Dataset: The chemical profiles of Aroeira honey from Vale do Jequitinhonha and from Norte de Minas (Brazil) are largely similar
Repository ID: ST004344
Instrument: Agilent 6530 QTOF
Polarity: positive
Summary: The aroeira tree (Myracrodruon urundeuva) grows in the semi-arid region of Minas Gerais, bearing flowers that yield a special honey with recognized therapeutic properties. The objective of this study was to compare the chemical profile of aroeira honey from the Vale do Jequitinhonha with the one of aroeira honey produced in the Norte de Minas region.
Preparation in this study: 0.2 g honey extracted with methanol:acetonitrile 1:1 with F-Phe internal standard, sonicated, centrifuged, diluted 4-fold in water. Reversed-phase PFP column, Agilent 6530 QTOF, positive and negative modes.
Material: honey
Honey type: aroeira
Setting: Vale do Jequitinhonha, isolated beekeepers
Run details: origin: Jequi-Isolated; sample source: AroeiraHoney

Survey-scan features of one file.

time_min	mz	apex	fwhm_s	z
3.03	233.137	1.0e3	5	-
3.03	150.077	1.0e3	4	-
3.04	111.045	1.5e3	10	-
3.04	369.026	1.1e3	15	-
3.04	459.123	1.0e3	8	-
3.04	172.097	2.5e3	6	-
3.04	291.111	1.9e3	3	-
3.04	302.086	1.8e3	18	-
3.04	114.066	1.7e3	3	-
3.04	316.102	1.5e3	11	-
3.04	301.020	1.4e3	5	-
3.04	156.959	9.2e2	4	-
3.05	302.082	2.8e3	3	-
3.05	140.986	2.3e3	20	-
3.05	140.962	1.8e3	18	-
3.05	127.073	1.3e3	6	-
3.05	417.051	1.1e3	6	-
3.06	144.066	2.4e3	6	-
3.06	112.076	1.7e3	5	-
3.06	252.957	1.6e3	13	-
3.06	159.022	1.4e3	11	-
3.06	264.994	1.4e3	10	-
3.06	511.160	1.3e3	7	-
3.06	541.176	1.2e3	8	-
3.06	174.992	1.1e3	15	-
3.06	287.074	1.1e3	7	-
3.06	347.142	9.6e2	4	-
3.07	249.043	1.6e3	8	-
3.07	445.796	1.1e3	22	-
3.07	207.032	9.6e2	4	-
3.07	129.009	9.4e2	11	-
3.08	407.116	3.0e3	9	1
3.08	241.025	1.1e3	7	-
3.09	196.953	1.3e3	19	-
3.09	202.109	1.2e3	8	-
3.09	370.111	1.1e3	6	-
3.09	513.029	1.1e3	18	-
3.09	377.109	1.0e3	8	-
3.10	144.981	1.5e3	10	-
3.10	239.015	1.1e3	7	-
3.10	261.122	1.0e3	5	-
3.10	246.132	1.0e3	17	-
3.10	332.130	1.0e3	2	-
3.10	233.133	9.3e2	4	-
3.10	130.050	1.4e3	6	-
3.10	189.017	1.2e3	5	-
3.11	314.086	2.5e3	4	-
3.11	393.101	1.7e3	25	-
3.11	427.076	1.5e3	24	-
3.11	156.102	1.2e3	9	-
3.11	142.906	1.0e3	12	-
3.11	167.025	9.5e2	5	-
3.12	409.131	2.8e3	5	-
3.12	298.115	2.2e3	5	-
3.12	109.944	2.0e3	3	-
3.12	109.051	1.1e3	5	-
3.13	291.039	1.1e3	10	-
3.13	142.947	1.1e3	14	-
3.13	498.154	9.2e2	13	-
3.13	128.107	9.2e2	9	-
3.14	122.096	2.2e3	5	-
3.14	198.111	2.2e3	8	-
3.14	261.096	1.4e3	6	-
3.14	126.970	1.3e3	5	-
3.14	311.139	1.2e3	7	-
3.14	174.113	1.0e3	5	-
3.14	301.016	1.0e3	5	-
3.14	236.147	9.2e2	10	-
3.15	161.066	2.8e3	9	-
3.15	198.114	2.4e3	11	-
3.15	263.063	1.5e3	8	-
3.15	529.154	1.4e3	6	-
3.15	289.092	3.0e3	10	-
3.15	185.039	1.4e3	6	-
3.15	122.967	1.2e3	3	-
3.15	168.065	1.1e3	5	-
3.15	242.067	9.7e2	3	-
3.15	112.997	9.5e2	7	-
3.15	332.135	9.4e2	4	-
3.16	114.091	1.4e3	12	-
3.16	527.237	1.1e3	8	-
3.16	179.072	9.9e2	8	-
3.16	196.095	9.7e2	4	-
3.17	180.975	1.8e3	31	-
3.17	303.122	1.8e3	5	-
3.17	301.018	1.2e3	10	-
3.18	272.068	1.8e3	8	-
3.18	239.013	1.4e3	5	-
3.18	114.065	1.4e3	19	-
3.18	261.031	1.4e3	7	-
3.18	189.011	1.1e3	14	-
3.18	233.061	1.1e3	5	-
3.18	283.005	9.7e2	5	-
3.19	137.964	1.1e3	17	-
3.20	110.072	1.3e3	4	-
3.20	235.140	1.2e3	4	-
3.20	441.298	1.1e3	13	-
3.20	243.943	1.0e3	4	-
3.20	105.034	9.5e2	31	-
3.20	270.099	9.2e2	5	-
